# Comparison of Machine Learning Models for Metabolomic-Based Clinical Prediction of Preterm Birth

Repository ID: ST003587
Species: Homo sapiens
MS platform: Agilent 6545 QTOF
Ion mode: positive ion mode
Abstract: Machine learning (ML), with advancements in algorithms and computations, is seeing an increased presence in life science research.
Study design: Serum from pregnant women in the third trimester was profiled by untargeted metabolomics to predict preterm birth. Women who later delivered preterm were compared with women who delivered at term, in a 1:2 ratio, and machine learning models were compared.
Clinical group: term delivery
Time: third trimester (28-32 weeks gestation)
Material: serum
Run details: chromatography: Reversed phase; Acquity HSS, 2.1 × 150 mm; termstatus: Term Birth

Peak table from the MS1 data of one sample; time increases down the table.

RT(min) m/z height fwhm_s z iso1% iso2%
9.36 383.166 7.5e2 7 - - -
9.36 365.171 9.5e2 5 1 31 -
9.37 490.309 7.1e2 11 2 46 -
9.38 335.161 3.2e3 4 1 20 -
9.38 704.513 7.1e2 12 - - -
9.39 489.304 6.9e2 5 - - -
9.40 366.229 1.2e3 11 - - -
9.40 231.159 5.2e2 3 - - -
9.40 353.229 1.8e3 5 1 25 -
9.40 629.396 7.4e2 12 2 70 -
9.40 170.096 6.8e2 4 - - -
9.42 417.247 6.5e2 5 - - -
9.42 197.593 5.4e2 3 - - -
9.42 274.180 3.5e3 3 1 20 -
9.42 607.383 6.9e2 12 - - -
9.42 516.337 5.7e2 12 - - -
9.42 381.223 5.5e2 3 - - -
9.43 439.265 3.3e3 3 1 18 -
9.43 524.851 1.3e3 13 2 62 -
9.43 660.487 1.0e3 10 1 36 -
9.43 483.255 1.0e3 4 - - -
9.43 291.156 2.3e3 4 1 17 -
9.43 360.147 1.3e3 4 - - -
9.43 199.103 1.1e3 4 - - -
9.43 228.101 8.4e2 5 2 44 -
9.43 453.276 7.2e2 4 2 43 -
9.43 231.174 6.6e2 4 - - -
9.44 298.177 2.4e3 3 1 19 -
9.44 336.195 2.3e3 3 2 44 -
9.44 220.133 1.7e3 4 - - -
9.44 551.383 1.4e3 3 1 37 -
9.44 178.088 1.1e3 4 - - -
9.44 506.319 9.0e2 12 - - -
9.44 227.101 8.9e2 4 - - -
9.44 234.185 7.5e2 4 - - -
9.44 434.149 7.1e2 4 - - -
9.44 393.123 6.6e2 4 - - -
9.44 378.158 5.1e2 4 - - -
9.44 366.164 3.2e3 3 1 22 -
9.44 217.159 1.3e3 4 - - -
9.44 401.174 1.2e3 4 1 25 -
9.44 573.365 1.1e3 3 1 48 -
9.44 329.208 8.1e2 5 - - -
9.45 367.208 2.8e3 3 1 18 -
9.45 259.169 1.9e3 3 1 22 -
9.45 391.187 9.7e2 3 - - -
9.45 281.172 5.2e2 5 - - -
9.46 332.330 7.6e2 5 - - -
9.46 325.176 6.9e2 5 - - -
9.46 523.286 6.1e2 3 - - -
9.46 502.838 1.8e3 13 1 19 -
9.46 305.208 1.6e3 15 - - -
9.47 478.292 8.9e2 4 - - -
9.48 503.340 1.1e3 12 - - -
9.48 337.104 2.2e3 4 1 19 -
9.48 666.916 5.7e2 10 - - -
9.49 483.804 2.8e3 12 - - -
9.49 115.964 2.0e3 211 - - -
9.49 387.271 8.3e2 6 - - -
9.49 295.187 5.8e2 7 - - -
9.51 249.182 2.9e3 5 - - -
9.51 585.370 8.0e2 11 - - -
9.51 666.416 7.9e2 7 - - -
9.51 319.224 6.4e2 19 - - -
9.51 502.292 5.4e2 3 - - -
9.52 332.137 1.4e3 4 - - -
9.52 472.311 1.0e3 11 2 40 -
9.52 317.172 5.1e2 4 - - -
9.52 310.156 5.1e2 3 - - -
9.52 359.218 1.2e3 4 - - -
9.53 481.326 1.0e3 14 - - -
9.53 451.940 5.4e2 13 - - -
9.53 215.582 5.1e2 4 - - -
9.54 480.825 2.3e3 11 - - -
9.54 450.297 9.1e2 12 2 48 -
9.55 616.461 1.2e3 12 1 29 -
9.56 644.402 1.3e3 13 2 64 -
9.56 200.201 6.3e2 4 - - -
9.56 260.639 5.6e2 5 - - -
9.57 462.292 9.8e2 11 - - -
9.57 504.306 9.4e2 5 - - -
9.57 209.154 6.4e2 5 - - -
9.57 482.323 2.0e3 5 - - -
9.57 357.278 1.2e3 4 - - -
9.57 568.338 5.6e2 3 - - -
9.58 250.179 8.0e2 18 - - -
9.58 458.812 2.5e3 11 2 45 -
9.58 291.647 1.1e3 5 - - -
9.59 622.890 1.4e3 11 2 46 -
9.59 373.197 6.8e2 4 - - -
9.59 641.924 5.5e2 16 - - -
9.59 566.320 1.3e3 5 1 30 -
9.59 490.635 5.1e2 11 - - -
9.61 622.389 2.1e3 12 1 31 -
9.61 347.160 1.0e3 3 - - -
9.61 189.091 7.9e2 4 - - -
9.61 619.911 7.8e2 11 2 65 -
9.61 279.156 1.8e3 5 - - -
9.61 168.577 1.6e3 4 - - -
9.61 257.175 7.6e2 5 - - -
9.62 284.331 8.8e2 11 - - -
9.63 481.276 1.7e3 3 1 27 -
9.63 598.399 7.5e2 10 2 45 -
9.63 899.588 7.2e2 14 1 48 -
9.63 341.127 7.0e2 4 - - -
9.63 271.639 7.9e2 6 - - -
9.63 285.101 7.4e2 4 - - -
9.63 563.357 7.0e2 10 - - -
9.63 311.127 5.3e2 4 - - -
9.64 547.284 2.6e3 5 - - -
9.64 367.208 1.8e3 3 - - -
9.64 548.281 1.1e3 3 - - -
9.64 258.623 1.1e3 4 2 34 -
9.64 500.273 2.1e3 3 1 21 -
9.64 597.898 1.3e3 12 1 27 -
9.64 572.435 1.2e3 10 1 28 -
9.64 335.182 6.5e2 3 - - -
9.65 439.778 2.8e3 10 2 27 -
9.65 600.376 2.8e3 12 - - -
9.65 291.231 2.2e3 4 1 19 -
9.65 437.300 9.2e2 11 2 41 -
9.65 335.218 9.1e2 5 - - -
9.65 363.177 8.4e2 3 - - -
9.65 359.218 8.4e2 4 - - -
9.65 428.285 7.6e2 11 2 54 -
9.65 339.249 6.9e2 3 - - -
9.65 123.044 6.4e2 4 - - -
9.65 179.107 1.7e3 3 - - -
9.65 235.169 7.1e2 4 - - -
9.65 282.623 6.2e2 3 - - -
9.67 436.799 2.1e3 11 1 18 -
9.67 600.877 1.8e3 11 2 41 -
9.67 423.198 1.5e3 4 1 17 -
9.67 271.138 2.8e3 6 - - -
9.67 524.273 1.1e3 3 - - -
9.67 270.623 7.2e2 3 - - -
9.68 293.150 7.5e2 3 - - -
9.68 504.314 6.5e2 5 - - -
9.68 500.638 5.2e2 12 3 72 -
9.68 578.363 3.3e3 14 1 23 -
9.68 347.218 8.6e2 4 - - -
9.69 503.319 2.3e3 4 - - -
9.69 578.392 2.3e3 10 - - -
9.69 575.885 1.6e3 13 - - -
9.69 541.269 1.2e3 6 - - -
9.69 548.378 9.5e2 3 - - -
9.69 597.359 6.6e2 4 1 63 -
9.70 303.647 7.5e2 4 2 34 -
9.70 255.193 2.7e3 4 1 13 -
9.70 576.386 8.7e2 14 - - -
9.71 590.321 3.6e3 3 1 29 -
9.71 578.864 1.8e3 15 - - -
9.71 289.631 1.1e3 5 2 35 -
9.71 540.315 8.2e2 4 - - -
9.71 548.296 8.1e2 3 2 53 -
9.71 600.279 7.6e2 5 - - -
9.71 550.302 5.2e2 4 2 60 -
9.72 610.308 2.3e3 4 1 28 -
9.72 200.201 1.9e3 4 - - -
9.72 855.563 1.7e3 10 1 36 -
9.72 287.633 1.6e3 5 2 30 -
9.72 627.297 1.4e3 4 - - -
9.72 604.290 1.3e3 5 1 28 -
9.72 271.657 7.9e2 3 - - -
9.72 546.795 7.6e2 3 - - -
9.72 288.633 2.3e3 5 2 37 -
9.72 801.985 1.0e3 3 2 95 -
9.72 798.978 5.7e2 3 2 87 -
9.72 559.297 5.2e2 4 - - -
9.73 811.537 3.0e3 9 1 32 9
9.73 287.131 1.4e3 5 - - -
9.73 558.293 1.1e3 4 2 38 -
9.73 619.256 6.5e2 6 1 37 -
9.73 451.265 6.3e2 5 - - -
9.73 551.312 1.4e3 4 2 63 -
9.73 280.649 1.1e3 6 - - -
9.73 563.312 5.5e2 5 - - -
9.74 972.576 2.8e3 3 1 42 -
9.74 567.370 6.3e2 11 - - -
9.74 806.581 5.6e2 12 - - -
9.74 628.296 5.5e2 6 - - -
9.75 448.289 1.4e3 4 1 24 -
9.75 996.575 6.1e2 2 1 56 -
9.75 300.633 6.0e2 5 - - -
9.77 368.194 9.0e2 4 1 35 -
9.77 497.270 5.8e2 10 - - -
9.77 414.786 1.6e3 12 2 50 -
9.78 140.068 1.9e3 8 - - -
9.78 219.196 1.5e3 4 - - -
9.78 236.221 8.4e2 4 - - -
9.78 339.192 6.1e2 4 - - -
9.79 553.872 2.0e3 14 - - -
9.79 326.377 9.7e2 5 - - -
9.79 528.409 9.4e2 9 - - -
9.79 406.272 6.1e2 13 - - -
9.79 307.167 1.6e3 4 1 20 -
9.79 485.963 6.0e2 14 3 97 -
9.80 695.436 8.5e2 13 - - -
9.80 327.213 5.3e2 4 - - -
9.80 273.110 2.3e3 5 1 18 -
